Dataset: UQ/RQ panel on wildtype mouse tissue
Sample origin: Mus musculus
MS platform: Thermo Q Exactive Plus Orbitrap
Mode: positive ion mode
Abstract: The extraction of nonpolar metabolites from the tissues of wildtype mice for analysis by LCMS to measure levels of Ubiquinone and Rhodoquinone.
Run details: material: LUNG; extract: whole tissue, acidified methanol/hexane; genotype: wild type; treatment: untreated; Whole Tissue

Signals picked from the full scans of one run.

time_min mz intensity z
4.21 694.033 3.1e4 -
4.21 763.503 2.9e4 -
4.21 610.497 2.7e4 -
4.21 617.425 2.7e4 -
4.21 646.455 2.6e4 -
4.21 818.601 2.6e4 -
4.21 979.708 2.4e4 -
4.21 874.780 2.3e4 -
4.21 714.544 2.3e4 -
4.21 602.595 2.3e4 -
4.22 649.438 6.2e4 -
4.22 822.602 5.4e4 2
4.22 736.045 4.9e4 1
4.22 766.513 4.7e4 -
4.22 914.758 4.7e4 -
4.22 629.488 4.3e4 -
4.22 827.605 3.9e4 -
4.22 813.645 3.9e4 -
4.22 823.620 3.8e4 -
4.22 955.720 3.5e4 -
4.22 816.647 3.2e4 -
4.22 852.600 3.1e4 -
4.22 942.713 2.7e4 -
4.22 810.110 2.3e4 -
4.23 721.469 4.6e4 -
4.23 752.071 2.7e4 -
4.23 977.693 2.5e4 1
4.24 841.694 5.9e4 -
4.24 849.571 3.4e4 -
4.24 643.517 3.4e4 -
4.24 831.485 2.3e4 -
4.25 736.544 6.3e4 -
4.25 656.515 4.9e4 -
4.25 674.510 4.8e4 -
4.25 865.698 4.5e4 -
4.25 795.539 4.3e4 -
4.25 640.344 4.3e4 -
4.25 765.067 4.2e4 -
4.25 615.486 4.0e4 -
4.25 794.088 3.8e4 -
4.25 715.559 3.7e4 -
4.25 834.569 3.7e4 -
4.25 746.565 3.6e4 -
4.25 900.651 3.1e4 -
4.25 626.588 3.0e4 -
4.25 818.621 2.9e4 -
4.25 971.730 2.8e4 -
4.25 727.578 2.4e4 -
4.25 657.379 2.3e4 -
4.25 738.499 2.3e4 -
4.26 633.502 5.3e4 -
4.26 996.699 2.7e4 -
4.27 879.289 4.2e4 -
4.27 681.502 3.2e4 -
4.28 797.621 5.1e4 -
4.28 871.746 5.1e4 -
4.28 839.657 4.6e4 -
4.28 790.547 3.8e4 -
4.28 652.551 3.7e4 -
4.28 616.598 3.4e4 -
4.28 881.299 3.0e4 -
4.29 638.462 4.4e4 -
4.29 684.555 4.0e4 -
4.29 701.532 3.5e4 -
4.29 844.613 3.3e4 -
4.29 630.503 3.2e4 -
4.29 772.620 3.0e4 -
4.29 979.687 2.7e4 -
4.29 873.627 2.7e4 -
4.30 601.514 6.2e4 -
4.30 673.486 6.2e4 -
4.30 899.681 6.1e4 -
4.30 833.562 6.0e4 -
4.30 903.614 5.9e4 1
4.30 723.465 5.9e4 -
4.30 617.502 5.6e4 1
4.30 771.604 5.4e4 -
4.30 751.487 5.3e4 -
4.30 871.707 5.3e4 -
4.30 839.671 5.2e4 -
4.30 705.495 5.2e4 -
4.30 827.614 5.1e4 -
4.30 702.414 4.9e4 -
4.30 838.640 4.9e4 -
4.30 787.442 4.9e4 -
4.30 859.545 4.8e4 -
4.30 900.662 4.8e4 -
4.30 794.564 4.6e4 -
4.30 853.574 4.2e4 -
4.30 957.732 4.1e4 1
4.30 726.593 4.0e4 -
4.30 956.740 4.0e4 -
4.30 821.583 3.9e4 -
4.30 961.724 3.9e4 -
4.30 975.708 3.9e4 -
4.30 972.748 3.8e4 1
4.30 954.730 3.7e4 -
4.30 667.397 3.7e4 -
4.30 655.494 3.7e4 -
4.30 771.432 3.7e4 -
4.30 744.426 3.7e4 -
4.30 763.492 3.6e4 -
4.30 745.532 3.6e4 -
4.30 767.499 3.5e4 -
4.30 634.645 3.4e4 -
4.30 600.349 3.4e4 -
4.30 990.741 3.3e4 -
4.30 650.439 3.3e4 -
4.30 970.719 3.3e4 -
4.30 948.648 3.3e4 -
4.30 971.750 3.3e4 -
4.30 728.412 3.1e4 -
4.30 996.683 3.1e4 -
4.30 854.587 3.1e4 -
4.30 711.575 2.9e4 -
4.30 989.707 2.8e4 -
4.30 860.579 2.8e4 -
4.30 662.447 2.8e4 -
4.30 694.599 2.7e4 -
4.30 714.564 2.6e4 -
4.30 798.534 2.5e4 -
4.30 845.503 2.5e4 -
4.30 802.483 2.4e4 -
4.30 646.448 2.4e4 -
4.30 980.723 2.3e4 -
4.31 796.640 6.1e4 -
4.31 847.631 5.1e4 -
4.31 843.594 4.8e4 -
4.31 659.527 4.6e4 -
4.31 846.628 4.5e4 -
4.31 849.581 4.3e4 -
4.31 688.388 4.1e4 -
4.31 957.719 4.0e4 1
4.31 687.521 3.9e4 -
4.31 631.555 3.4e4 -
4.31 790.531 3.4e4 -
4.31 692.034 3.3e4 -
4.31 965.633 3.2e4 1
4.31 818.596 3.2e4 -
4.31 699.526 3.1e4 -
4.31 991.644 2.9e4 -
4.31 681.408 2.7e4 -
4.32 915.700 5.5e4 -
4.32 798.651 3.9e4 -
4.32 767.484 2.8e4 -
4.33 784.600 4.4e4 -
4.33 602.592 3.1e4 -
4.33 808.673 2.9e4 -
4.33 663.013 2.8e4 -
4.33 713.548 2.4e4 -
4.36 824.680 4.5e4 -
4.36 903.586 4.4e4 -
4.36 704.507 2.8e4 -
4.37 742.577 3.7e4 -
4.37 825.653 3.7e4 -
4.37 705.488 3.6e4 -
4.37 979.709 3.2e4 -
4.37 605.610 3.2e4 -
4.37 706.479 2.8e4 -
4.37 667.412 2.5e4 -
4.38 742.588 3.6e4 -
4.38 795.530 3.4e4 -
4.40 671.455 5.8e4 -
4.40 894.172 3.5e4 -
4.40 722.628 2.7e4 -
4.41 644.371 6.0e4 -
4.41 899.670 5.9e4 -
4.41 865.155 4.9e4 -
4.41 629.606 4.1e4 -
4.41 809.529 4.0e4 -
4.41 633.416 3.6e4 -
4.41 831.639 3.3e4 -
4.41 624.580 3.2e4 -
4.41 698.554 3.1e4 -
4.41 741.582 3.0e4 -
4.41 996.674 2.9e4 1
4.41 958.712 2.6e4 -
4.41 609.363 2.4e4 -
4.42 702.534 5.4e4 -
4.42 688.396 5.0e4 -
4.42 973.738 4.0e4 -
4.42 969.670 4.0e4 -
4.42 616.603 3.9e4 -
4.42 888.744 3.5e4 -
4.42 962.740 3.2e4 -
4.42 738.483 3.2e4 -
4.42 618.620 2.9e4 -
4.42 643.542 2.7e4 -
4.42 822.690 2.6e4 -
4.42 711.437 2.6e4 1
4.42 766.647 2.5e4 -
4.42 860.699 2.4e4 -
4.42 694.603 2.4e4 -
4.43 859.676 4.0e4 -
4.43 795.515 3.8e4 -
4.43 890.772 3.3e4 -
4.43 667.400 3.2e4 -
4.43 852.698 3.0e4 -
4.43 676.518 2.6e4 -
4.44 890.759 2.5e4 -
